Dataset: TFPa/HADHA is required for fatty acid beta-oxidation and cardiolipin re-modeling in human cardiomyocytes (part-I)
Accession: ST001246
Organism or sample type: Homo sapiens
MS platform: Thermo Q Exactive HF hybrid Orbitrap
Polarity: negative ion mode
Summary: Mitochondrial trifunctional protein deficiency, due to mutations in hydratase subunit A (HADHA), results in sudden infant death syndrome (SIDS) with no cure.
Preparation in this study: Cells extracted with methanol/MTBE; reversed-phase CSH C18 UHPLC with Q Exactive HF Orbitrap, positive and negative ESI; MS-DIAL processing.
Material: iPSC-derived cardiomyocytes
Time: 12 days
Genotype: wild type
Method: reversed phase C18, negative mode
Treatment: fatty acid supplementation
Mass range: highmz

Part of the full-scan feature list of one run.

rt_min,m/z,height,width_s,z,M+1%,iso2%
0.63,1500.0043,1.8e5,2,1,93,47
3.32,1803.6903,4.8e5,3,1,123,101
3.34,1813.7195,1.2e6,2,1,119,73
3.34,1827.7339,9.0e5,2,1,118,98
3.35,1830.7203,7.3e5,3,1,62,30
3.35,1455.5262,3.2e5,2,1,92,43
3.35,1213.5523,2.2e5,2,1,84,37
3.59,1588.0136,7.4e5,2,1,97,-
3.59,1609.9950,5.2e5,2,1,97,60
3.61,1585.9913,3.5e5,3,1,86,-
3.63,1590.0243,4.1e5,2,1,92,48
3.63,1540.0123,7.4e6,1,1,93,47
3.63,1562.9968,1.5e6,2,1,123,89
3.63,1644.0006,2.2e5,2,-,-,-
3.63,1583.9734,1.4e5,2,-,-,-
3.64,1561.9933,1.5e6,2,-,-,-
3.64,1645.0027,2.2e5,2,1,57,-
3.64,1619.9511,1.4e5,2,1,93,84
3.67,1249.7070,1.7e5,2,1,63,25
3.77,1233.7121,1.4e6,2,-,-,-
3.77,1235.7195,3.7e5,2,-,-,-
3.77,1209.6689,4.4e5,2,1,70,60
3.77,1219.6966,2.8e5,3,1,67,28
3.77,1236.6797,2.1e5,2,1,77,-
3.78,1234.7156,9.2e5,2,-,-,-
3.78,1315.7158,2.6e5,3,1,65,26
3.78,1255.6939,2.2e5,3,1,72,31
3.78,1301.6999,1.4e5,3,1,58,24
3.84,1513.9945,1.5e5,2,1,96,55
3.85,1564.0107,3.7e5,2,1,95,-
3.85,1492.0135,3.1e5,2,1,91,46
3.85,1542.0292,8.3e5,2,1,94,49
3.86,1592.0437,7.6e5,2,1,94,-
3.86,1618.0591,4.0e5,2,1,98,55
3.86,1614.0259,3.5e5,2,1,98,55
3.86,1640.0435,2.1e5,2,1,98,64
3.88,1590.0215,3.0e5,3,1,92,-
3.90,1594.0566,1.0e6,2,1,93,49
3.90,1518.0282,8.2e5,2,1,91,45
3.90,1649.0330,3.1e5,3,1,54,-
